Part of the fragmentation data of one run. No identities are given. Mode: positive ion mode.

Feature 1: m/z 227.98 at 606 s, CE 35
186.950: 100
210.006: 8
211.165: 4

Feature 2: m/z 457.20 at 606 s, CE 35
193.037: 3
211.109: 9
259.092: 5
403.261: 5
406.254: 3
421.249: 63
439.269: 100

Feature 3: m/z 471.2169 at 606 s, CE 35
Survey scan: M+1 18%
225.171: 24
226.146: 39
309.358: 3
352.413: 3
356.090: 4
424.782: 4
427.914: 3
436.334: 32
443.044: 3
446.883: 3
453.253: 17
454.280: 100

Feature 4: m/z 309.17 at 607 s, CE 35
128.001: 3
146.993: 4
225.196: 13
255.064: 2
267.870: 3
271.305: 3
273.200: 22
291.253: 100

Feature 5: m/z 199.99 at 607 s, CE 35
158.955: 100
179.366: 3

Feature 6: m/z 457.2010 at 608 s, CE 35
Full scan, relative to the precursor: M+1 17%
211.073: 4
241.207: 3
259.145: 4
349.819: 3
403.077: 4
404.214: 3
411.034: 2
421.269: 61
422.234: 5
439.208: 100
444.851: 3

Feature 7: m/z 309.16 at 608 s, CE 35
225.144: 13
273.184: 34
291.260: 100

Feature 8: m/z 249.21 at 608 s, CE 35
116.970: 18
128.961: 2
158.958: 10
160.978: 3
173.127: 100
174.939: 9
176.891: 5
184.969: 12
188.953: 44
205.199: 2
208.116: 13
213.189: 4
219.109: 20
229.047: 12
231.065: 37

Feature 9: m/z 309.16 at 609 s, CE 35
225.148: 17
273.213: 30
291.239: 100

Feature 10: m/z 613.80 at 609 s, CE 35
319.842: 30
528.435: 30
577.362: 7
595.448: 31
604.428: 100
610.307: 61

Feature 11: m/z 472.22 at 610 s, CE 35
146.873: 13
209.154: 7
214.042: 5
225.082: 12
226.119: 40
398.336: 3
426.151: 4
436.436: 48
454.261: 100

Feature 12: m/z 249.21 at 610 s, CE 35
114.840: 22
116.889: 9
129.156: 3
132.916: 3
158.967: 5
172.948: 100
174.971: 3
176.868: 3
188.864: 25
190.008: 2
192.960: 4
203.005: 7
205.008: 2
207.977: 3
218.863: 16
230.928: 21

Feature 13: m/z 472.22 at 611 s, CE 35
225.112: 26
225.988: 24
291.154: 3
379.398: 4
388.395: 2
428.852: 11
431.120: 4
433.225: 3
435.145: 3
436.416: 31
449.887: 3
453.543: 20
454.351: 100
463.837: 8

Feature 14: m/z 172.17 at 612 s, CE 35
73.982: 3
111.905: 3
112.931: 14
116.005: 6
130.900: 100
144.072: 8
153.955: 4
155.161: 8
164.153: 16

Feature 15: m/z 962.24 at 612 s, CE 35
292.032: 100

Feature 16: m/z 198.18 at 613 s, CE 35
66.893: 9
71.920: 5
81.010: 43
82.931: 66
85.970: 10
93.032: 9
94.941: 12
96.968: 100
106.019: 10
107.007: 85
110.950: 27
121.098: 28
125.145: 41
128.169: 12
139.060: 18
151.938: 10
157.021: 53
163.038: 13
180.046: 75

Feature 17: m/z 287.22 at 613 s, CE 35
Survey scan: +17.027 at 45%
158.939: 31
161.025: 86
172.882: 86
190.927: 31
223.184: 49
225.149: 61
246.754: 38
251.139: 28
257.907: 100

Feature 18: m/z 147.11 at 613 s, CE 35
129.058: 12
130.077: 100

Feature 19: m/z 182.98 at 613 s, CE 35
141.903: 100

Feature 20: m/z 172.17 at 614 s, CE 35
125.906: 3
130.893: 100
148.881: 4
151.159: 23
154.022: 3
154.809: 4

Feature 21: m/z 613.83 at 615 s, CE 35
476.265: 29
565.112: 52
567.909: 58
572.475: 100
583.957: 79
600.812: 60

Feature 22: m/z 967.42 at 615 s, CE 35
462.943: 100
489.796: 43

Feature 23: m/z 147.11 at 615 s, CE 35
129.063: 13
129.998: 100

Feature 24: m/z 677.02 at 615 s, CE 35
224.075: 57
586.125: 33
614.541: 43
664.767: 100

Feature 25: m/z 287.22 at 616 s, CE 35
125.150: 100
158.944: 23
223.013: 14
226.003: 24

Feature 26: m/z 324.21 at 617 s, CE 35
268.165: 100

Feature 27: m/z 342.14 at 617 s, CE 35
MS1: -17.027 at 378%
162.114: 89
162.798: 12
226.251: 3
232.035: 2
270.011: 5
271.042: 22
273.003: 6
284.013: 5
289.059: 10
300.704: 13
306.108: 10
318.942: 8
319.670: 12
324.197: 100
325.050: 30
327.038: 7

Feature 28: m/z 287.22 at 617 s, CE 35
125.130: 24
161.024: 19
198.886: 8
213.059: 16
221.031: 23
222.917: 15
245.923: 100
246.815: 17
264.748: 23
268.966: 43
270.142: 26
274.989: 14

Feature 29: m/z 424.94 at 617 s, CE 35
224.448: 40
233.423: 100
272.162: 46
330.831: 88
379.283: 67

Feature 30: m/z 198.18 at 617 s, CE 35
71.977: 20
79.012: 7
81.104: 21
82.937: 30
92.906: 37
97.045: 33
98.932: 14
100.049: 6
109.055: 7
110.997: 21
120.966: 8
135.075: 11
137.986: 7
141.916: 10
151.980: 7
155.016: 6
156.081: 9
156.848: 100
162.858: 23
177.014: 7
179.964: 85
188.085: 4

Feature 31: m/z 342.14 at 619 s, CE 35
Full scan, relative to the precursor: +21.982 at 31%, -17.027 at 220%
144.085: 3
162.058: 40
180.047: 17
296.051: 4
306.186: 7
324.151: 100
325.015: 7

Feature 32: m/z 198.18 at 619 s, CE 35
66.973: 11
68.909: 49
70.057: 8
71.923: 36
79.002: 12
80.967: 13
83.009: 74
85.876: 38
92.922: 18
94.964: 16
96.974: 49
98.085: 8
106.991: 30
109.052: 14
113.858: 35
121.150: 42
122.993: 15
124.926: 14
156.845: 100
171.812: 8
180.075: 68
183.948: 20

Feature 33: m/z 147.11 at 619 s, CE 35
128.998: 13
129.983: 100

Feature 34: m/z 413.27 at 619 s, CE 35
151.918: 9
171.050: 6
277.909: 15
301.155: 100
367.275: 41
371.029: 11
377.208: 27
393.204: 29
398.480: 50

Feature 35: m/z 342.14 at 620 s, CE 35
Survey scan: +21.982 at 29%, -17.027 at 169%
126.014: 8
131.977: 3
162.030: 28
162.887: 2
180.171: 11
222.168: 4
283.140: 3
288.743: 5
306.226: 14
323.023: 4
324.213: 100
325.113: 10

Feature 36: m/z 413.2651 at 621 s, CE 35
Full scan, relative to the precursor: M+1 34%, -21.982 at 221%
171.194: 26
301.162: 100
332.861: 7
352.727: 5
366.746: 26
395.191: 8

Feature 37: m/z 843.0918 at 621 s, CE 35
697.371: 100

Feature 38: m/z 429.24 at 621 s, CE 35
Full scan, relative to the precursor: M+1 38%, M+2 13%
241.866: 83
339.147: 75
340.958: 81
344.886: 43
388.049: 100

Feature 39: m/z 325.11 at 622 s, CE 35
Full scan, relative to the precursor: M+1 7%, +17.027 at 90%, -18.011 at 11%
184.913: 3
213.103: 8
252.906: 2
268.122: 77
269.167: 100
270.960: 3
288.879: 36
302.196: 3
307.082: 3

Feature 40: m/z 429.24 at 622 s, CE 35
341.179: 21
367.619: 34
384.466: 100

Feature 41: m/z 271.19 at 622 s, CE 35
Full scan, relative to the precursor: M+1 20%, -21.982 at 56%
94.943: 11
123.094: 33
145.123: 16
163.078: 18
179.039: 43
189.215: 35
205.996: 32
225.183: 68
229.970: 48
242.983: 48
247.878: 21
253.217: 100

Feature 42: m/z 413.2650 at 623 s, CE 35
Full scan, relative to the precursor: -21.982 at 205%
170.969: 7
189.176: 4
224.960: 5
227.139: 3
301.226: 100
306.875: 3
340.773: 12
344.998: 18
346.270: 10
348.828: 9
352.884: 12
366.976: 5
370.155: 5
372.184: 3
395.487: 5

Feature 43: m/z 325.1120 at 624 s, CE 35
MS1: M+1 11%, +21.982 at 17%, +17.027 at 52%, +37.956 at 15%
198.862: 2
201.935: 3
212.227: 4
231.005: 2
247.234: 3
258.265: 2
268.200: 45
269.251: 100
271.046: 6
288.714: 32
307.072: 9

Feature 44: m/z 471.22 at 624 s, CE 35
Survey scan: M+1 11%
146.964: 3
225.099: 39
272.307: 3
335.109: 3
435.136: 42
453.294: 100

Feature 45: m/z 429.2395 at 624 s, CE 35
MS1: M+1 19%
175.017: 8
296.084: 9
297.826: 20
302.729: 37
344.881: 11
361.084: 100
410.864: 29

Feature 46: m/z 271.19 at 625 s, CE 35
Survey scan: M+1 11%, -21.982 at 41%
108.861: 19
208.064: 39
210.001: 25
211.860: 11
224.929: 80
229.953: 71
253.106: 100

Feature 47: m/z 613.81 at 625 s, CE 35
466.549: 100
477.442: 27
596.618: 34

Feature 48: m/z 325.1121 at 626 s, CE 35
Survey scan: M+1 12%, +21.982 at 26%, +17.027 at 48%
127.038: 2
216.868: 3
258.806: 4
268.149: 71
269.264: 100
270.937: 4
278.934: 2
288.336: 3
288.988: 35
307.039: 4

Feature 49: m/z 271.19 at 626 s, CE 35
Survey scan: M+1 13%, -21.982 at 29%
116.046: 5
147.088: 4
175.173: 3
188.964: 3
211.033: 7
222.776: 2
224.993: 100
227.270: 5
235.082: 19
243.201: 6
253.036: 27
253.929: 13

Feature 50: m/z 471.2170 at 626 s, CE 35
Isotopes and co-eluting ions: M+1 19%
163.975: 4
289.284: 4
343.275: 3
402.879: 10
410.231: 5
417.280: 2
424.936: 3
426.898: 6
435.243: 38
453.265: 100

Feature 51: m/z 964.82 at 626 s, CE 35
388.775: 23
676.986: 15
682.750: 21
752.660: 30
812.102: 29
828.804: 56
895.813: 17
914.991: 100

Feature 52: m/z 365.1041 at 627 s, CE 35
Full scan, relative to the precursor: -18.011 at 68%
185.181: 18
202.896: 24
219.211: 12
226.890: 8
228.884: 4
245.226: 6
249.066: 8
274.953: 18
305.207: 76
306.172: 46
317.092: 13
318.843: 8
319.870: 6
347.184: 100
348.301: 20

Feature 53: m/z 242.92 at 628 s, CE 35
106.856: 19
174.874: 100

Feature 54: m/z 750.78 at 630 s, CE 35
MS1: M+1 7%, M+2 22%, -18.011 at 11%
248.928: 2
446.722: 3
462.760: 25
515.125: 5
546.713: 15
598.590: 30
614.754: 100
666.163: 13
666.791: 21
682.381: 21

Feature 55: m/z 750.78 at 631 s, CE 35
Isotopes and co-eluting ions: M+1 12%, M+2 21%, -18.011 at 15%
226.902: 4
274.891: 5
332.350: 3
446.655: 4
462.726: 28
478.819: 30
530.667: 18
546.553: 10
598.792: 57
614.723: 100
649.131: 4
666.627: 34
667.232: 3
682.622: 47

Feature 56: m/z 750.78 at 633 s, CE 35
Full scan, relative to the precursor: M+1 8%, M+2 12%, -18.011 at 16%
394.804: 6
446.917: 3
462.792: 30
478.779: 38
530.790: 12
546.796: 12
598.771: 37
614.707: 100
666.649: 29
682.565: 42

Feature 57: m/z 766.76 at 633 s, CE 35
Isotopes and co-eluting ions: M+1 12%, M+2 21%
462.833: 14
478.741: 56
530.759: 7
546.625: 38
562.778: 6
598.656: 9
614.730: 70
630.595: 100
682.646: 68
698.033: 3
698.670: 42

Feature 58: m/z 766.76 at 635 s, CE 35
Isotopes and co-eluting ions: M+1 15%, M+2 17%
394.679: 4
410.802: 9
462.725: 18
478.706: 44
530.827: 6
546.751: 23
562.508: 12
598.742: 4
613.771: 7
614.631: 68
630.532: 100
631.194: 2
682.593: 85
698.599: 41

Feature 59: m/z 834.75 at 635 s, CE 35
462.819: 10
478.732: 17
494.331: 4
530.839: 5
546.733: 31
561.995: 5
562.771: 16
598.874: 12
614.653: 44
630.673: 18
666.758: 8
682.678: 58
698.621: 100
750.545: 73
766.536: 71

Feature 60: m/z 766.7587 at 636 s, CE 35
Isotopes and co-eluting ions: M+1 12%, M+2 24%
410.665: 4
462.242: 2
462.866: 11
478.729: 47
530.705: 11
546.685: 32
562.625: 14
598.648: 5
614.732: 93
630.557: 100
682.545: 64
698.554: 44
725.047: 2

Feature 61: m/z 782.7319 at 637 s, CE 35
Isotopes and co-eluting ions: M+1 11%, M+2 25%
274.988: 2
342.844: 4
410.766: 7
462.502: 13
478.825: 24
510.795: 9
546.693: 17
562.645: 48
578.688: 4
614.539: 18
630.679: 100
646.519: 58
698.008: 8
698.651: 91
714.522: 33

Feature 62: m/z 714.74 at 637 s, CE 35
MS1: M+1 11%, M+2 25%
275.060: 3
342.680: 3
442.851: 3
478.711: 25
494.668: 40
510.783: 5
546.806: 6
562.740: 59
578.718: 32
630.032: 11
630.762: 100
641.686: 3
646.461: 37

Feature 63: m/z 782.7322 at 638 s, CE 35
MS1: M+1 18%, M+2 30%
342.805: 4
394.698: 4
426.313: 4
478.749: 20
494.665: 33
510.660: 8
546.243: 4
546.849: 13
562.575: 37
578.607: 2
614.812: 17
630.655: 76
644.950: 3
646.663: 54
698.641: 100
714.484: 23

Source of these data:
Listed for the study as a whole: food metagenome, blank sample
MS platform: LTQ-FT (Thermo Fisher Scientific)
This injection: food: Liquid milk; organism: food metagenome
Data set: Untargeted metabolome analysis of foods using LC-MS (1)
